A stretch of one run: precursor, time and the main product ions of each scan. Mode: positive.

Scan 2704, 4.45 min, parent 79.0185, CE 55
    56.966(999)
    76.516(333)
    60.987(164)
    67.511(121)
    79.019(83)
    79.022(58)
    60.045(56)
    72.938(36)
    65.724(33)
    61.036(32)
    63.999(32)
    56.528(30)
    56.325(29)
    66.649(29)
    63.302(28)
    68.924(28)

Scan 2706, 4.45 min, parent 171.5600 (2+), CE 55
    97.008(999)
    72.045(755)
    56.966(432)
    120.024(430)
    144.081(419)
    89.072(404)
    160.052(310)
    83.086(284)
    138.057(281)
    91.055(275)
    148.019(255)
    130.008(173)
    78.998(170)
    55.055(168)
    70.066(163)
    129.052(160)
    204.047(160)
    148.977(149)

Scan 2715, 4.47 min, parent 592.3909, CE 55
    89.060(999)
    365.073(670)
    395.111(660)
    73.029(642)
    463.890(622)
    153.901(610)
    103.946(609)
    283.310(604)
    209.049(600)
    430.200(548)
    311.093(518)
    63.031(514)

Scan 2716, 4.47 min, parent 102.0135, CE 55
    97.008(999)
    78.998(314)
    60.987(103)
    102.014(22)

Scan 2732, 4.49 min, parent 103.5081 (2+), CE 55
    97.008(999)
    62.930(488)
    78.998(241)
    120.024(162)
    95.050(125)
    121.967(97)
    121.027(61)
    60.987(42)
    206.544(41)
    63.929(29)
    56.966(29)
    53.039(29)
    107.026(26)
    111.024(21)
    78.047(21)

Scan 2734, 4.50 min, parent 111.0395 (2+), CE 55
    105.004(999)
    68.953(688)
    107.026(546)
    100.025(434)
    86.993(411)
    70.943(352)
    98.021(302)
    118.036(301)
    68.998(279)
    96.532(263)
    106.004(261)
    56.966(256)
    101.026(244)
    87.994(243)
    69.071(211)
    107.001(202)
    88.953(194)
    139.713(164)

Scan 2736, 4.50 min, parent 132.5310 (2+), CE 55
    104.908(999)
    97.008(830)
    86.097(617)
    122.020(595)
    99.004(501)
    82.929(316)
    117.057(253)
    105.070(236)
    123.955(177)
    150.914(175)
    119.895(165)
    78.998(159)
    103.912(153)
    100.939(152)
    208.930(148)
    120.024(141)
    68.335(132)
    65.718(127)

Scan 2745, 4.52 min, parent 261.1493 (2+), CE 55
    120.058(999)
    120.081(474)
    123.117(251)
    81.071(230)
    136.076(132)
    70.066(121)
    114.055(121)
    203.211(118)
    122.055(118)
    304.869(101)
    86.061(92)
    80.027(91)
    170.069(84)
    192.995(76)
    68.050(72)
    91.055(62)
    119.050(58)
    203.223(57)

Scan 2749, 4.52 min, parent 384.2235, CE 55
    160.055(999)
    145.050(756)
    70.066(695)
    81.071(672)
    130.065(621)
    124.019(579)
    84.081(562)
    162.034(546)
    71.033(530)
    252.983(519)
    192.003(472)
    91.055(446)
    304.872(441)
    119.933(435)
    309.195(431)
    214.101(422)
    71.104(414)
    269.107(404)

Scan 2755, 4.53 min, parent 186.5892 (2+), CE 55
    56.966(999)
    165.139(739)
    161.071(539)
    70.066(373)
    152.065(299)
    88.022(292)
    86.097(278)
    97.008(246)
    107.026(197)
    83.086(165)
    176.014(157)
    163.573(151)
    225.055(135)
    161.572(111)
    163.018(106)
    98.061(105)
    140.107(103)
    200.060(102)

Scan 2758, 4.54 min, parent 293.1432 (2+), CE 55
    207.054(999)
    233.070(847)
    163.028(808)
    277.097(626)
    160.055(511)
    81.071(506)
    145.050(468)
    202.108(446)
    251.081(421)
    161.065(408)
    123.117(407)
    189.044(364)
    56.966(319)
    183.079(308)
    84.081(305)
    119.002(298)
    196.086(242)
    205.091(231)

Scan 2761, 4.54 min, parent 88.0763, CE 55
    88.076(999)
    65.889(7)
    70.066(6)

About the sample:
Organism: Bacteroides fragilis
Acquired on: Thermo Q-Exactive HF
Study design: Stable isotope-resolved metabolomics of polyamine biosynthesis by gut microbes. Fecal microbes from healthy humans and mice, and single Bacteroides strains, were incubated anaerobically with 13C-labelled inulin. Human and mouse microbiomes are compared.
Strain: ATCC 25285
Method: Fmoc-derivatization-LC-HRMS
Treatment: 13C-labelled inulin tracer
Material: microbial cells
Time: 24 h
Title: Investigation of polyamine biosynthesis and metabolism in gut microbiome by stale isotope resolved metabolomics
